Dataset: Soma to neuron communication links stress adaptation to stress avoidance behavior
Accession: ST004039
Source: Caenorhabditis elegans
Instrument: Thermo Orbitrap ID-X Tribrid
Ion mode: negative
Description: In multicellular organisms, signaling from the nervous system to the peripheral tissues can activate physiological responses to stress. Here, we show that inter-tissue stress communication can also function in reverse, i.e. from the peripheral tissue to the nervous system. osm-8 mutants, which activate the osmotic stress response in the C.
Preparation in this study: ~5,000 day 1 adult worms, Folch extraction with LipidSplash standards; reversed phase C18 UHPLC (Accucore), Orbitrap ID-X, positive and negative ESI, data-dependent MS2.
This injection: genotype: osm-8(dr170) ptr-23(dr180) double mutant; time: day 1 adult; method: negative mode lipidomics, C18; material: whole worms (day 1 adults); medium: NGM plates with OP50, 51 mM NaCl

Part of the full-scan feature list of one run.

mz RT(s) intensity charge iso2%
341.2694 227 4.1e6 1 -
492.3092 227 3.0e6 1 5
339.2901 227 6.1e5 - -
411.3477 227 4.2e5 1 -
594.3775 228 2.6e6 1 6
265.2172 231 1.5e6 1 -
381.3371 231 6.9e5 - -
369.2432 233 4.0e5 - -
492.3093 234 2.9e6 1 -
441.1075 234 5.6e5 1 21
439.3063 236 3.8e5 1 -
303.2330 237 1.9e7 1 2
509.1702 237 4.7e5 1 18
582.3776 240 4.0e5 1 -
461.3117 240 3.9e5 1 -
253.2172 242 5.7e6 1 2
291.2329 245 7.8e5 1 -
401.2906 245 6.0e5 1 -
385.2357 245 4.9e5 - -
375.1846 246 5.6e6 1 12
489.3430 246 1.5e6 1 -
376.1840 246 5.3e5 1 15
480.3093 248 3.7e6 1 -
279.2329 254 2.8e7 1 2
361.2357 254 6.6e5 1 -
389.2905 257 9.8e5 1 -
478.3300 258 5.0e5 - -
422.3502 261 3.3e6 1 4
415.3062 261 9.4e5 1 -
473.2829 263 4.4e5 1 -
503.2138 264 1.3e6 1 11
464.3143 269 3.6e6 1 -
305.2486 271 1.8e7 1 2
396.2177 271 2.0e6 1 4
387.2513 271 4.7e5 - -
466.3300 275 2.4e6 1 -
494.3251 275 3.8e5 1 -
267.2330 277 3.5e7 1 1
351.2327 277 1.8e6 1 -
349.2357 277 9.2e5 1 -
449.2033 278 5.4e5 1 -
313.0784 281 3.9e5 - -
293.2485 283 7.6e5 1 -
495.1724 286 8.4e5 - -
423.3840 290 5.5e5 - -
373.1865 290 4.2e5 - -
317.1604 290 4.1e5 1 -
255.2329 292 1.7e8 1 1
337.2359 292 2.9e6 1 -
257.1029 292 4.5e5 1 -
287.1136 292 3.8e5 - -
255.2241 293 1.6e6 - -
511.4728 293 1.2e6 1 -
255.2259 293 8.9e5 - -
255.2445 293 6.3e5 - -
273.0979 293 4.6e5 1 -
345.1551 293 3.7e5 - -
537.4887 295 3.8e5 - -
281.2486 298 8.0e7 1 1
363.2513 298 1.9e6 1 -
563.5043 298 5.6e5 1 -
429.3219 303 4.4e5 1 -
508.3406 307 6.6e5 1 -
307.2641 313 2.7e6 1 2
269.2485 319 7.8e6 1 1
417.3218 322 5.4e6 1 4
269.2486 330 6.0e6 1 2
896.5647 330 5.6e5 1 -
413.3269 333 5.0e5 1 -
295.2642 335 2.8e6 1 -
860.5648 335 5.8e5 1 -
355.3215 341 6.8e5 1 -
295.2642 350 5.9e7 1 2
377.2670 350 1.9e6 1 -
591.5355 350 4.4e5 - -
874.5803 357 5.5e5 1 -
753.4493 359 7.4e5 1 -
748.5184 359 5.4e5 1 -
870.5277 359 5.4e5 1 19
443.2473 363 2.1e7 1 10
525.2501 363 3.9e5 1 -
858.5278 365 2.5e6 1 17
772.5123 374 4.0e5 1 -
283.2642 376 1.8e8 1 2
365.2670 376 4.4e6 1 3
567.5356 376 2.5e6 1 8
273.1342 376 4.8e5 - -
447.2700 376 4.6e5 1 -
589.5175 376 4.2e5 1 -
283.2601 377 2.3e6 - -
283.2563 377 1.3e6 - -
283.2540 377 1.1e6 - -
401.3269 377 4.7e5 1 -
289.1292 377 4.0e5 - -
309.2797 379 1.8e6 1 -
369.3371 383 3.8e5 1 -
834.5281 388 8.9e5 1 16
409.3683 388 7.5e5 1 -
259.1185 394 6.8e5 - -
884.5433 397 1.5e7 1 18
538.4110 401 7.0e6 1 6
564.3440 408 4.6e6 1 7
346.1769 408 1.4e6 1 -
517.2658 408 8.3e5 1 13
297.2798 412 1.5e6 1 -
872.5434 414 8.5e5 1 20
441.3582 420 1.4e6 1 -
782.4758 421 7.1e5 1 14
860.5434 423 7.6e6 1 16
942.5462 423 4.0e5 1 25
822.5282 426 9.2e5 1 17
297.2798 429 2.2e6 1 -
848.5436 432 1.2e6 1 18
563.2351 432 6.6e5 1 -
383.3527 433 1.9e6 1 4
425.3633 435 5.0e6 1 4
886.5591 438 7.5e6 1 17
968.5619 438 3.8e5 1 19
881.5172 446 1.9e6 1 18
810.5283 447 2.1e6 1 12
409.3109 450 2.7e6 1 5
758.4758 450 7.4e5 1 -
798.5284 452 5.5e5 1 -
323.2955 452 4.5e5 - -
836.5436 453 2.8e6 1 16
874.5593 458 5.0e5 1 16
886.5591 461 9.1e6 1 16
784.4915 468 7.5e5 1 18
455.3739 473 7.4e5 1 -
786.5281 476 4.2e5 1 -
862.5591 482 1.1e7 1 16
888.5746 482 6.5e5 1 20
824.5437 485 6.1e6 1 15
774.5282 485 5.1e5 1 18
794.4968 485 4.1e5 1 -
820.5124 488 7.2e5 1 15
337.3111 488 5.5e5 1 -
311.2955 490 6.9e6 1 2
812.5439 490 1.1e6 1 15
397.3684 490 9.1e5 1 -
869.5173 494 5.2e5 1 -
437.3997 496 1.3e6 1 -
838.5590 497 2.0e6 1 16
382.3324 497 7.4e5 1 -
888.5745 509 7.2e6 1 18
733.4806 509 8.6e5 1 12
760.4913 514 1.3e6 1 12
566.4422 516 4.9e6 1 8
800.5437 516 1.6e6 1 14
895.5324 517 6.7e5 1 15
722.4756 517 6.6e5 1 11
812.5437 520 5.7e5 1 13
808.5123 523 6.6e5 1 13
864.5745 529 3.3e6 1 16
850.5590 531 1.1e7 1 16
888.5746 535 1.3e6 1 14
747.5652 535 4.2e5 1 12
788.5438 538 1.5e6 1 15
876.5746 538 5.0e5 1 16
808.5124 543 4.0e5 1 16
786.5069 544 6.5e5 1 13
826.5593 547 2.3e6 1 21
748.4911 547 4.1e5 1 13
814.5594 551 2.7e6 1 13
698.4757 551 4.1e5 1 -
883.5328 554 4.5e6 1 16
776.5437 554 8.2e5 1 13
411.3840 554 4.4e5 1 -
453.3946 555 1.2e6 1 -
852.5749 555 4.6e5 1 16
710.4758 555 3.8e5 1 -
325.3111 558 4.3e6 1 3
788.5438 560 9.6e5 1 13
736.4910 560 3.8e5 1 -
629.5358 561 2.3e6 1 9
890.5902 561 1.7e6 1 15
826.5594 564 3.3e6 1 14
838.5591 566 2.7e6 1 -
748.4914 567 1.1e6 1 13
864.5750 572 1.8e7 1 16
814.5595 573 9.8e5 1 15
686.4759 575 5.1e5 1 -
840.5748 579 4.2e6 1 16
798.5282 581 5.3e5 1 13
740.5458 582 4.7e6 1 11
802.5595 582 3.4e6 1 13
764.5438 582 3.9e5 1 -
852.5747 584 3.0e6 1 17
712.4916 588 4.3e5 1 -
776.5439 590 7.3e5 1 15
890.5903 595 2.6e6 1 19
790.5384 595 4.0e5 1 13
814.5594 602 6.1e5 1 11
724.4916 602 5.9e5 1 9
736.4917 604 6.1e6 1 12
802.5595 604 3.9e6 1 14
822.5280 605 1.1e6 1 14
840.5747 608 4.1e6 1 14
711.4962 608 4.0e5 1 26
585.3287 610 2.1e7 1 11
762.5071 610 1.0e7 1 13
852.5747 614 4.7e6 1 16
719.4886 616 4.1e6 1 14
828.5751 617 2.2e6 1 15
750.5070 619 4.0e5 1 -
700.4916 622 1.0e6 1 11
866.5903 627 6.4e6 1 16
738.5074 627 4.5e5 1 -
674.4760 630 8.5e5 1 -
786.5282 633 4.6e5 1 69
339.3266 634 5.9e6 1 3
828.5751 636 9.3e6 1 15
790.5595 636 2.3e6 1 14
852.5747 636 1.0e6 1 -
796.6527 639 2.8e6 1 12
410.3636 640 4.1e5 1 -
712.4916 643 1.5e6 1 13
700.4916 645 1.1e6 1 12
738.5073 648 2.3e6 1 12
770.5333 648 3.7e5 1 -
816.5751 649 3.9e6 1 15
892.6060 651 9.6e5 1 19
773.5328 651 3.9e5 1 11
750.5071 654 8.3e6 1 13
726.5073 657 5.2e5 1 11
840.5748 657 4.7e5 1 13
866.5904 660 3.7e6 1 16
695.4887 660 7.4e5 1 14
806.5333 663 6.5e5 1 -
878.5904 665 9.9e6 1 16
699.4963 665 3.8e5 - -
764.5227 666 1.3e6 1 11
854.5902 674 3.1e6 1 16
774.5281 674 4.9e5 1 -
816.5750 675 2.2e6 1 15
800.5436 675 1.1e6 1 14
750.5070 678 4.8e6 1 13
726.5072 678 1.4e6 1 11
688.4916 680 2.1e6 1 11
776.5223 680 5.0e5 1 10
842.5904 681 1.1e7 1 15
721.5043 683 8.8e5 1 14
804.5751 684 2.7e6 1 13
714.5073 692 1.5e6 1 10
726.5073 694 1.4e6 1 12
816.5751 695 8.1e6 1 15
738.5074 700 1.3e6 1 13
764.5228 703 1.7e6 1 13
657.5673 706 7.7e6 1 11
854.5904 706 1.9e6 1 17
776.5227 707 1.3e6 1 12
892.6061 707 5.1e5 - -
671.5464 709 7.8e6 1 11
811.6190 710 1.1e7 1 13
866.5903 712 1.5e6 1 -
810.6127 712 7.4e5 - -
752.5227 713 1.1e6 1 12
721.5044 715 1.5e6 1 16
353.3422 716 3.4e6 1 3
788.5438 718 5.0e5 1 9
726.5073 719 7.2e5 1 13
868.6061 721 4.2e6 1 15
714.5073 721 3.0e6 1 10
676.4917 721 7.7e5 1 11
880.6060 724 2.0e6 1 17
740.5231 726 6.5e6 1 10
702.5075 727 1.3e6 1 10
582.5101 729 8.3e5 1 -
792.5752 730 6.0e5 1 13
804.5751 736 1.2e6 1 13
714.5073 739 2.9e6 1 11
830.5909 742 1.4e7 1 14
671.5464 745 4.2e6 1 10
912.5934 745 3.7e5 1 -
734.5125 748 5.7e5 1 -
752.5228 750 1.9e6 1 12
790.5379 751 3.8e5 1 18
697.5044 753 1.7e6 1 13
764.5229 754 1.2e7 1 12
846.5254 756 4.4e5 1 -
817.6403 758 1.2e6 1 15
659.4890 759 6.5e5 1 13
880.6061 762 2.6e6 1 16
740.5231 762 9.1e5 1 -
766.5387 765 1.7e6 1 13
702.5073 765 8.5e5 1 9
778.5384 768 5.5e5 1 15
814.5594 770 5.6e5 1 14
756.5540 771 4.6e5 1 12
728.5230 773 4.0e6 1 12
868.6061 773 5.0e5 1 18
687.5775 774 3.2e6 1 13
690.5074 774 8.6e5 1 10
367.3578 776 1.6e6 1 -
752.5227 777 8.9e5 1 11
784.5487 779 6.7e5 1 -
856.6060 783 4.7e6 1 15
702.5073 783 3.5e6 1 10
596.5257 785 7.6e5 1 9
818.5907 786 2.6e6 1 16
728.5230 788 6.0e6 1 11
775.5485 790 4.0e6 1 14
723.5200 790 1.0e6 1 -
844.6061 791 1.1e7 1 15
740.5230 799 1.4e6 1 13
367.3579 805 5.9e6 1 3
778.5385 808 1.1e6 1 14
786.5646 808 6.9e5 1 12
495.4779 809 1.7e6 1 7
868.6062 812 5.6e5 1 -
754.5384 814 1.3e6 1 13
766.5384 817 1.6e6 1 14
818.5907 817 6.2e5 1 14
802.5594 817 5.0e5 1 11
870.6217 820 1.3e6 1 17
882.6217 824 2.8e6 1 16
685.5043 824 1.5e6 1 12
726.5437 826 4.8e5 1 -
748.5279 828 8.8e6 1 12
754.5383 829 2.2e6 1 11
716.5230 834 6.4e6 1 11
778.5382 834 1.1e6 1 14
742.5386 835 1.5e7 1 12
806.5906 835 4.3e5 1 12
824.5412 837 3.8e5 1 -
832.6064 838 2.7e6 1 15
727.4097 840 3.8e5 1 29
301.1660 841 5.0e6 1 6
361.1867 844 8.0e5 1 -
844.6060 846 6.4e6 1 15
926.6090 846 4.2e5 1 18
724.5279 850 4.2e5 1 -
756.5541 852 1.1e6 1 12
766.5383 853 2.2e6 1 14
750.5434 855 2.9e6 1 12
782.5563 856 6.1e5 1 12
833.6379 858 3.0e6 1 15
716.5229 859 2.5e6 1 12
685.5982 859 1.8e6 1 10
381.3735 859 1.0e6 1 -
768.5544 859 6.8e5 1 25
800.5801 859 4.3e5 1 -
858.6217 861 1.4e6 1 16
699.5776 863 1.5e7 1 11
832.6064 863 1.3e6 1 15
702.5520 863 4.0e5 1 -
673.5044 864 6.8e5 1 -
780.5540 866 9.7e5 1 -
699.5201 867 5.4e6 1 12
724.5280 869 1.3e6 1 -
870.6216 869 6.6e5 1 18
712.5280 870 1.2e6 1 8
742.5386 872 7.6e6 1 11
704.5229 873 1.5e6 1 12
758.5695 873 8.4e5 1 14
557.4784 875 1.2e6 1 -
730.5386 876 1.0e7 1 11
786.5644 876 5.9e6 1 12
865.6638 876 1.7e6 1 19
812.5416 876 4.5e5 1 -
750.5434 882 2.5e6 1 12
381.3735 884 6.2e6 1 4
605.4784 884 4.9e5 1 -
858.6217 885 1.5e7 1 15
832.6065 885 1.2e6 1 15
610.5412 887 5.8e5 1 -
940.6243 888 4.7e5 1 17
725.5357 888 3.8e5 - -
688.5270 890 4.2e5 1 -
699.5776 891 2.5e6 1 12
714.5437 893 1.6e6 1 9
762.5436 894 9.7e5 1 -
756.5541 896 1.4e6 1 14
713.5570 896 1.0e6 1 71
730.5387 898 5.4e6 1 11
788.5802 898 2.6e6 1 12
845.6712 898 1.7e6 1 16
792.5540 898 1.5e6 1 13
595.5418 898 1.4e6 1 9
776.5801 898 5.0e5 1 -
726.5438 901 3.2e6 1 12
768.5540 902 3.2e6 1 14
675.5199 902 4.5e5 1 -
738.5437 902 4.2e5 1 -
817.6431 904 1.5e6 1 15
752.5592 904 1.1e6 1 13
872.6373 905 1.1e6 1 16
884.6373 905 1.1e6 1 19
700.5281 907 1.2e6 - -
687.5200 907 1.2e6 1 11
850.6726 910 3.8e5 1 -
750.5436 911 5.5e6 1 -
718.5389 911 1.0e6 1 10
715.6090 913 4.7e6 1 13
740.5595 913 2.4e6 1 10
718.5833 913 6.0e5 1 -
728.5595 916 3.4e6 1 9
701.5352 916 9.6e5 - -
742.5387 916 4.8e5 1 -
756.5541 917 1.5e7 1 12
